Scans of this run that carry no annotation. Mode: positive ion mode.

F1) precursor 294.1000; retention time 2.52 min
160.102		100,
161.082		76,
132.088		18,
248.162		13,
133.090		10,
247.132		6

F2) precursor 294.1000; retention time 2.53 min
160.096		100,
161.089		63,
132.132		18,
248.136		11,
133.124		8,
247.149		7

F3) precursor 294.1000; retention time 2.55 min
160.069		100,
161.054		72,
132.098		19,
248.144		11,
133.112		10,
247.126		6

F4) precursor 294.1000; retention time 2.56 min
160.079		100,
161.060		50,
132.102		17,
248.154		8,
247.165		7,
133.117		6

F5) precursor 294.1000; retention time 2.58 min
160.090		100,
161.063		76,
132.103		19,
248.165		12,
133.103		9,
247.154		6

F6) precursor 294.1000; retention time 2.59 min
160.071		100,
161.076		66,
132.109		19,
248.139		11,
133.093		8,
247.144		6

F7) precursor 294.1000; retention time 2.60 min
160.062		100,
161.031		75,
132.106		18,
248.121		11,
133.081		9,
247.102		6

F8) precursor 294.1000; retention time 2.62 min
160.097		100,
161.066		72,
132.084		20,
248.136		12,
133.073		9,
247.196		6

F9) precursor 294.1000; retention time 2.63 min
160.100		100,
161.086		58,
132.125		19,
248.156		9,
133.113		8,
247.164		7

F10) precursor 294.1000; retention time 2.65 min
160.136		100,
161.077		80,
132.107		18,
248.163		12,
133.120		10,
247.160		6

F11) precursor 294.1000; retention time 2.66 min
160.079		100,
161.063		55,
132.104		17,
248.143		7,
247.156		7,
133.081		6

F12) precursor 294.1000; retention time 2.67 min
160.150		100,
161.097		77,
132.125		18,
248.168		13,
133.108		9,
247.169		6

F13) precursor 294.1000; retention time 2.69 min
160.074		100,
161.040		61,
132.052		17,
248.159		10,
133.092		8,
247.152		7

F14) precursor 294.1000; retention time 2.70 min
160.066		100,
161.042		67,
132.065		20,
248.136		11,
133.082		9,
247.110		7

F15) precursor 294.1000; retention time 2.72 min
160.105		100,
161.092		72,
132.119		18,
248.161		11,
133.114		10,
247.136		8

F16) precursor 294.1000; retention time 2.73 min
160.070		100,
161.057		54,
132.066		16,
247.115		8,
248.114		7,
133.095		7

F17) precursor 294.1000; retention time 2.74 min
160.099		100,
161.057		61,
132.068		17,
248.138		10,
133.095		8,
247.130		7

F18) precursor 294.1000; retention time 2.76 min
160.114		100,
161.077		75,
132.116		18,
248.176		10,
133.105		9,
247.146		8

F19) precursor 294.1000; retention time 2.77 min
160.079		100,
161.072		60,
132.093		17,
248.151		10,
247.173		8,
133.099		7

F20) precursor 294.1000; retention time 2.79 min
160.084		100,
161.046		73,
132.101		19,
248.142		11,
133.109		10,
247.107		7

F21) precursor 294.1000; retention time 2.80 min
160.052		100,
161.051		64,
132.087		18,
248.195		11,
133.085		10,
247.113		7

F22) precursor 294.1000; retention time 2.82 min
160.075		100,
161.076		59,
132.115		17,
248.196		10,
133.143		8,
247.172		7

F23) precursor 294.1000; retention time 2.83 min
160.074		100,
161.054		59,
132.106		18,
248.176		9,
133.113		7,
247.149		7

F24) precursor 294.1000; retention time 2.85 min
160.090		100,
161.064		71,
132.083		17,
248.118		10,
133.105		10,
247.145		6

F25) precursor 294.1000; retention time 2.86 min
160.074		100,
161.030		71,
132.086		18,
248.118		12,
133.080		9,
247.122		6

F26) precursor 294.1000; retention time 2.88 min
160.089		100,
161.074		78,
132.121		21,
248.170		12,
133.119		9,
247.143		7

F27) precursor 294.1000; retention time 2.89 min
160.084		100,
161.070		73,
132.096		18,
248.109		11,
133.108		10,
247.100		6

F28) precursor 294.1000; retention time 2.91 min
160.075		100,
161.082		76,
132.078		18,
248.150		13,
133.089		10,
247.114		7

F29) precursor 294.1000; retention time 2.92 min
160.090		100,
161.052		61,
132.109		18,
248.144		9,
133.087		8,
247.150		7

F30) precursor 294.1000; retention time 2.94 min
160.065		100,
161.059		65,
132.080		18,
248.156		11,
133.075		8,
247.116		7

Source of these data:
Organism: Homo sapiens
MS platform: LTQ Orbitrap Velos (Thermo Scientific)
Sample: material: maternal plasma
Data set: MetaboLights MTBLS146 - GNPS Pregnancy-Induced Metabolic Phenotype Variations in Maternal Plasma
